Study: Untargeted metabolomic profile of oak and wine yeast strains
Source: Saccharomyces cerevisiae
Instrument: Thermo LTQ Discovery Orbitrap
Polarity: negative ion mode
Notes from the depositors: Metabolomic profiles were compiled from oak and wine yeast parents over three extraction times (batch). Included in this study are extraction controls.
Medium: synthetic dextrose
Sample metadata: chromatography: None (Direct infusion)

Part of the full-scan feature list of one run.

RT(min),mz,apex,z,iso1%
0.17,96.960,1.0e7,-,-
0.17,232.883,2.5e6,-,-
0.17,655.813,3.9e5,-,-
0.17,228.205,2.0e5,-,-
0.17,119.035,1.8e5,-,-
0.17,504.729,1.2e5,-,-
0.17,87.009,9.7e4,-,-
0.17,233.883,3.7e4,-,-
0.18,656.134,3.6e5,-,-
0.18,656.274,3.4e5,-,-
0.18,656.030,3.0e5,-,-
0.18,256.236,1.6e5,-,-
0.18,656.356,1.3e5,-,-
0.18,234.878,1.2e5,-,-
0.18,370.804,9.4e4,-,-
0.18,164.009,8.8e4,-,-
0.18,339.200,5.1e4,-,-
0.18,656.780,4.9e4,-,-
0.18,195.927,4.3e4,-,-
0.18,178.963,3.8e4,-,-
0.18,419.570,3.5e4,-,-
0.18,321.232,3.4e4,-,-
0.18,78.959,1.2e5,-,-
0.18,164.035,1.0e5,-,-
0.18,163.982,9.3e4,-,-
0.18,164.012,8.0e4,-,-
0.18,72.889,5.2e4,-,-
0.18,488.755,4.9e4,-,-
0.19,655.999,5.6e5,-,-
0.19,71.014,2.3e5,-,-
0.19,656.149,1.9e5,-,-
0.19,656.511,1.6e5,-,-
0.19,164.061,5.3e4,-,-
0.19,72.914,4.5e4,-,-
0.20,194.937,6.0e5,-,-
0.20,277.023,6.0e5,1,7
0.20,143.035,1.2e5,-,-
0.20,655.494,9.3e4,-,-
0.20,72.884,6.4e4,-,-
0.20,310.012,6.2e4,-,-
0.20,281.969,5.0e4,-,-
0.20,254.865,4.1e4,-,-
0.20,236.056,3.9e4,-,-
0.20,72.918,3.1e4,-,-
0.20,390.790,2.9e4,-,-
0.21,96.970,5.2e5,-,-
0.21,655.962,4.1e5,-,-
0.21,314.979,2.4e5,-,-
0.21,134.916,2.3e5,-,-
0.21,450.902,2.0e5,-,-
0.21,495.042,2.0e5,-,-
0.21,59.014,1.7e5,-,-
0.21,270.839,1.3e5,-,-
0.21,272.056,1.2e5,-,-
0.21,206.937,1.2e5,-,-
0.21,72.876,7.8e4,-,-
0.21,406.763,6.8e4,-,-
0.21,232.902,5.6e4,-,-
0.21,215.033,4.4e4,-,-
0.22,146.046,3.9e5,1,8
0.22,232.893,3.4e5,-,-
0.22,224.948,1.4e5,-,-
0.22,132.030,1.0e5,-,-
0.22,699.706,4.2e4,-,-
0.22,655.740,3.9e5,-,-
0.22,655.598,2.3e5,-,-
0.22,174.089,2.2e5,-,-
0.22,655.436,1.3e5,-,-
0.22,102.056,1.1e5,-,-
0.22,72.851,7.5e4,-,-
0.22,184.002,7.4e4,-,-
0.22,354.151,6.6e4,-,-
0.22,195.635,6.6e4,-,-
0.22,280.985,6.5e4,-,-
0.22,679.597,5.6e4,-,-
0.22,163.876,4.6e4,-,-
0.22,88.041,4.1e4,-,-
0.22,337.206,3.1e4,-,-
0.23,655.778,3.7e5,-,-
0.23,656.328,7.9e4,-,-
0.23,72.855,7.8e4,-,-
0.23,655.343,6.6e4,-,-
0.23,308.795,5.4e4,-,-
0.24,277.033,3.8e5,-,-
0.24,163.925,6.4e4,-,-
0.24,319.925,5.1e4,-,-
0.24,206.947,3.2e4,-,-
0.24,488.857,3.1e4,-,-
0.24,72.993,2.4e4,-,-
0.25,179.056,5.7e5,-,-
0.25,145.062,5.2e5,-,-
0.25,326.591,2.1e5,-,-
0.25,325.125,1.7e5,-,-
0.25,194.947,1.0e5,-,-
0.25,168.991,1.0e5,-,-
0.25,164.019,9.6e4,-,-
0.25,352.935,9.1e4,-,-
0.25,254.958,8.1e4,-,-
0.25,397.075,7.0e4,-,-
0.25,183.018,6.1e4,-,-
0.25,127.052,4.9e4,-,-
0.25,532.997,4.5e4,-,-
0.25,406.771,4.0e4,-,-
0.25,195.643,3.0e4,-,-
0.26,656.048,4.9e5,-,-
0.26,359.119,2.9e5,1,15
0.26,656.366,1.3e5,-,-
0.26,164.064,6.4e4,-,-
0.26,199.001,3.8e4,-,-
0.26,334.925,3.5e4,-,-
0.26,195.632,2.9e4,-,-
0.26,655.508,1.7e5,-,-
0.26,655.483,1.4e5,-,-
0.26,314.989,6.2e4,-,-
0.26,326.614,5.0e4,-,-
0.26,655.057,4.4e4,-,-
0.26,115.077,4.1e4,-,-
0.27,655.704,2.8e5,-,-
0.27,655.575,2.0e5,-,-
0.27,163.901,1.2e5,-,-
0.27,72.868,8.0e4,-,-
0.27,72.847,7.4e4,-,-
0.27,72.851,7.0e4,-,-
0.27,163.947,6.2e4,-,-
0.27,170.970,4.4e4,-,-
0.27,326.626,4.4e4,-,-
0.27,180.060,4.0e4,-,-
0.27,368.108,3.3e4,-,-
0.28,655.465,3.4e5,-,-
0.28,163.917,6.9e4,-,-
0.28,72.837,5.3e4,-,-
0.28,141.019,2.1e4,-,-
0.29,270.849,5.0e4,-,-
0.29,157.124,4.8e4,-,-
0.30,156.991,1.2e5,-,-
0.30,158.970,1.1e5,-,-
0.30,326.563,1.0e5,-,-
0.30,261.002,5.3e4,-,-
0.30,254.968,4.9e4,-,-
0.30,126.981,3.8e4,-,-
0.30,128.036,3.4e5,-,-
0.30,157.064,2.3e5,-,-
0.30,217.012,9.1e4,-,-
0.30,72.928,7.0e4,-,-
0.30,164.075,6.9e4,-,-
0.30,164.113,6.4e4,-,-
0.30,72.888,6.3e4,-,-
0.30,244.893,5.8e4,-,-
0.30,366.109,5.6e4,-,-
0.30,118.051,4.8e4,-,-
0.30,234.872,3.0e4,-,-
0.31,367.105,2.5e5,-,-
0.31,656.446,1.2e5,-,-
0.31,164.030,1.1e5,-,-
0.31,164.044,8.4e4,-,-
0.31,72.907,8.0e4,-,-
0.31,72.915,7.7e4,-,-
0.31,190.883,5.5e4,-,-
0.31,72.913,5.2e4,-,-
0.31,173.104,3.7e4,-,-
0.32,655.782,2.2e5,-,-
0.32,655.536,1.3e5,-,-
0.32,655.414,8.1e4,-,-
0.32,655.351,6.2e4,-,-
0.32,164.040,6.0e4,-,-
0.32,679.575,5.3e4,-,-
0.32,419.531,3.6e4,-,-
0.33,164.058,7.0e4,-,-
0.33,72.920,6.2e4,-,-
0.33,72.910,4.3e4,-,-
0.34,164.026,8.9e4,-,-
0.34,72.905,8.0e4,-,-
0.34,72.901,7.7e4,-,-
0.34,232.929,5.5e4,-,-
0.35,656.183,3.8e5,-,-
0.35,72.893,9.4e4,-,-
0.35,679.555,6.7e4,-,-
0.35,656.638,6.3e4,-,-
0.35,72.901,6.2e4,-,-
0.35,163.978,5.5e4,-,-
0.35,699.701,4.5e4,-,-
0.35,485.905,4.5e4,-,-
0.35,72.934,4.4e4,-,-
0.35,321.197,4.1e4,-,-
0.35,164.101,3.7e4,-,-
0.35,656.062,5.3e5,-,-
0.35,656.025,3.1e5,-,-
0.35,164.010,1.1e5,-,-
0.35,72.916,7.4e4,-,-
0.35,164.089,4.7e4,-,-
0.35,190.892,3.8e4,-,-
0.35,194.983,2.7e4,-,-
0.36,656.204,4.6e5,-,-
0.36,164.048,8.7e4,-,-
0.36,164.067,6.3e4,-,-
0.36,72.947,4.5e4,-,-
0.36,72.929,4.1e4,-,-
0.36,72.926,3.6e4,-,-
0.36,338.815,2.6e4,-,-
0.37,164.063,8.2e4,-,-
